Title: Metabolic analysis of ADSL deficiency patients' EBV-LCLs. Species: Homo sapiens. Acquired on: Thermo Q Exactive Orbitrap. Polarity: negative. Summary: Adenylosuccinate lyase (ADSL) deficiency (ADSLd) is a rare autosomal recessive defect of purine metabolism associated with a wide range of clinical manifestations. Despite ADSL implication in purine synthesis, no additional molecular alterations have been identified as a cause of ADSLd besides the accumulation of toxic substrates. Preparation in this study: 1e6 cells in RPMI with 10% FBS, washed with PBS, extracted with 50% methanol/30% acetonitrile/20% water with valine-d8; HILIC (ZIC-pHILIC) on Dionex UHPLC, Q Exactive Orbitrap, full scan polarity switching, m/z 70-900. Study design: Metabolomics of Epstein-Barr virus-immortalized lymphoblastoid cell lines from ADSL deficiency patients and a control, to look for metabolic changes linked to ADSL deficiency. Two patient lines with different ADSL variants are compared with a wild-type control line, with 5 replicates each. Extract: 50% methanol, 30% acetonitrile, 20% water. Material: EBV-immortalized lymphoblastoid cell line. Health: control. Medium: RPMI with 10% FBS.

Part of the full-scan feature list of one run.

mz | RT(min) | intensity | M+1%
206.047 | 18.29 | 5.8e4 | -
388.853 | 18.31 | 4.2e5 | -
91.040 | 18.31 | 3.8e5 | -
85.030 | 18.31 | 3.2e5 | -
410.835 | 18.31 | 2.3e5 | -
306.868 | 18.31 | 2.1e5 | -
554.755 | 18.31 | 2.0e5 | -
344.863 | 18.31 | 1.6e5 | -
180.952 | 18.31 | 1.1e5 | -
158.950 | 18.31 | 9.0e4 | -
440.804 | 18.31 | 6.6e4 | -
382.819 | 18.33 | 7.7e5 | -
448.790 | 18.33 | 6.2e5 | -
238.889 | 18.33 | 4.1e5 | -
548.747 | 18.33 | 1.8e5 | -
570.729 | 18.33 | 1.6e5 | -
488.809 | 18.33 | 1.5e5 | -
450.789 | 18.33 | 1.0e5 | -
288.875 | 18.33 | 8.8e4 | -
504.757 | 18.33 | 8.2e4 | -
216.931 | 18.33 | 8.2e4 | -
198.963 | 18.33 | 7.7e4 | -
140.973 | 18.33 | 6.0e4 | -
244.932 | 18.35 | 3.8e5 | -
464.764 | 18.35 | 3.6e5 | -
426.809 | 18.35 | 2.4e5 | -
166.936 | 18.35 | 2.2e5 | -
366.870 | 18.35 | 1.6e5 | -
384.816 | 18.35 | 1.4e5 | -
284.886 | 18.35 | 1.2e5 | -
116.954 | 18.35 | 1.1e5 | -
160.942 | 18.35 | 1.0e5 | -
586.703 | 18.35 | 9.5e4 | -
360.827 | 18.35 | 7.8e4 | -
520.731 | 18.35 | 5.8e4 | -
404.827 | 18.37 | 4.8e5 | -
184.947 | 18.37 | 1.5e5 | -
564.721 | 18.37 | 1.4e5 | -
174.918 | 18.37 | 1.3e5 | -
116.948 | 18.37 | 1.1e5 | -
360.837 | 18.37 | 1.1e5 | -
320.835 | 18.37 | 8.6e4 | -
238.898 | 18.39 | 3.3e5 | -
480.738 | 18.39 | 3.1e5 | -
172.926 | 18.39 | 2.7e5 | -
442.783 | 18.39 | 2.7e5 | -
74.968 | 18.39 | 2.3e5 | -
300.860 | 18.39 | 1.8e5 | -
422.799 | 18.39 | 1.7e5 | -
116.955 | 18.39 | 1.5e5 | -
116.963 | 18.39 | 1.4e5 | -
196.926 | 18.39 | 1.4e5 | -
134.970 | 18.39 | 1.4e5 | -
406.825 | 18.39 | 1.3e5 | -
496.712 | 18.39 | 1.3e5 | -
134.926 | 18.39 | 1.1e5 | -
580.694 | 18.39 | 1.1e5 | -
116.973 | 18.39 | 1.0e5 | -
444.781 | 18.39 | 9.8e4 | -
482.736 | 18.39 | 9.8e4 | -
304.849 | 18.39 | 8.9e4 | -
474.730 | 18.39 | 8.6e4 | -
116.966 | 18.39 | 7.3e4 | -
266.011 | 18.39 | 5.9e4 | -
358.800 | 18.41 | 9.2e5 | 5
282.888 | 18.41 | 8.0e5 | -
141.974 | 18.41 | 7.9e5 | -
420.801 | 18.41 | 5.8e5 | -
254.872 | 18.41 | 5.2e5 | -
398.792 | 18.41 | 4.0e5 | -
156.914 | 18.41 | 3.6e5 | -
436.775 | 18.41 | 3.4e5 | -
338.816 | 18.41 | 3.3e5 | -
218.914 | 18.41 | 3.1e5 | -
382.845 | 18.41 | 2.9e5 | -
177.931 | 18.41 | 2.4e5 | -
123.981 | 18.41 | 2.4e5 | -
458.758 | 18.41 | 2.3e5 | -
504.783 | 18.41 | 2.2e5 | -
414.767 | 18.41 | 2.0e5 | -
196.906 | 18.41 | 1.8e5 | -
520.757 | 18.41 | 1.5e5 | -
360.862 | 18.41 | 1.4e5 | -
210.882 | 18.41 | 1.3e5 | -
222.903 | 18.41 | 1.2e5 | -
400.790 | 18.41 | 1.2e5 | -
256.870 | 18.41 | 1.0e5 | -
242.895 | 18.41 | 9.6e4 | -
376.801 | 18.41 | 8.7e4 | -
416.765 | 18.41 | 8.2e4 | -
240.858 | 18.41 | 7.9e4 | -
376.772 | 18.41 | 7.6e4 | -
400.816 | 18.41 | 7.6e4 | -
626.721 | 18.41 | 7.3e4 | -
602.676 | 18.41 | 7.3e4 | -
536.730 | 18.41 | 7.1e4 | -
163.937 | 18.41 | 6.9e4 | -
338.845 | 18.41 | 6.6e4 | -
298.862 | 18.43 | 9.1e5 | -
172.917 | 18.43 | 8.3e5 | -
